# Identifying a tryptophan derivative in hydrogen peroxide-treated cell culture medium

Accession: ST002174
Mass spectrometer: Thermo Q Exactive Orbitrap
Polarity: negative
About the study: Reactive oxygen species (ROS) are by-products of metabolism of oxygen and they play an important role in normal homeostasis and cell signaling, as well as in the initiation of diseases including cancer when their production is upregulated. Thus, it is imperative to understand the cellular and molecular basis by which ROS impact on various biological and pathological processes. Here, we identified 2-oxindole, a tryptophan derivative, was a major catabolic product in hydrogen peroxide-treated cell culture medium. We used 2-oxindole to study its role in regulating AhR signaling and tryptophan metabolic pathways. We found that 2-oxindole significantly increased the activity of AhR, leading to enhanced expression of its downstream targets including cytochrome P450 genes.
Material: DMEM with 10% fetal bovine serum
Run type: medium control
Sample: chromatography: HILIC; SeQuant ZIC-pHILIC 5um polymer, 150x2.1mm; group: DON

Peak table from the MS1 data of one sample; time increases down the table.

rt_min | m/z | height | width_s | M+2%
12.82 | 108.0193 | 3.3e4 | 10 | -
12.82 | 159.0669 | 3.1e4 | 8 | -
12.82 | 111.0553 | 2.7e4 | 60 | -
12.82 | 90.0087 | 2.5e4 | 11 | -
12.82 | 309.0960 | 2.1e4 | 13 | -
12.82 | 202.0730 | 2.0e4 | 16 | -
12.84 | 92.0244 | 9.3e4 | 16 | -
12.84 | 163.0617 | 7.9e4 | 11 | -
12.84 | 136.0507 | 6.4e4 | 10 | -
12.84 | 82.0400 | 5.1e4 | 16 | -
12.84 | 68.0131 | 2.8e4 | 13 | -
12.87 | 188.9387 | 8.3e4 | 117 | -
12.87 | 122.9665 | 7.1e4 | 124 | -
12.87 | 91.0390 | 6.4e4 | 58 | -
12.87 | 172.9166 | 2.6e4 | 13 | -
12.87 | 137.9529 | 1.7e4 | 195 | -
12.89 | 93.0179 | 4.4e4 | 16 | -
12.91 | 246.9298 | 3.9e4 | 109 | -
12.94 | 204.9128 | 2.7e4 | 119 | -
12.94 | 203.0668 | 1.7e4 | 16 | -
12.94 | 358.8807 | 1.6e4 | 67 | -
13.01 | 282.0205 | 2.9e4 | 11 | -
13.03 | 565.0491 | 1.0e5 | 16 | -
13.03 | 183.9737 | 5.6e4 | 13 | -
13.06 | 179.0117 | 4.3e4 | 17 | -
13.06 | 179.0976 | 2.6e4 | 15 | -
13.08 | 93.0179 | 4.4e4 | 29 | -
13.08 | 171.0670 | 2.7e4 | 11 | -
13.10 | 221.0120 | 8.1e4 | 16 | -
13.10 | 99.0077 | 2.0e4 | 16 | -
13.13 | 263.0385 | 1.0e5 | 14 | -
13.13 | 241.0304 | 9.7e4 | 12 | -
13.13 | 219.0357 | 7.9e4 | 14 | 14
13.13 | 94.9631 | 5.8e4 | 8 | -
13.13 | 283.0300 | 3.7e4 | 16 | -
13.13 | 125.0234 | 3.2e4 | 12 | -
13.13 | 256.9955 | 2.8e4 | 12 | -
13.13 | 245.0277 | 2.7e4 | 14 | -
13.13 | 219.0482 | 2.4e4 | 14 | -
13.13 | 141.0184 | 1.9e4 | 18 | -
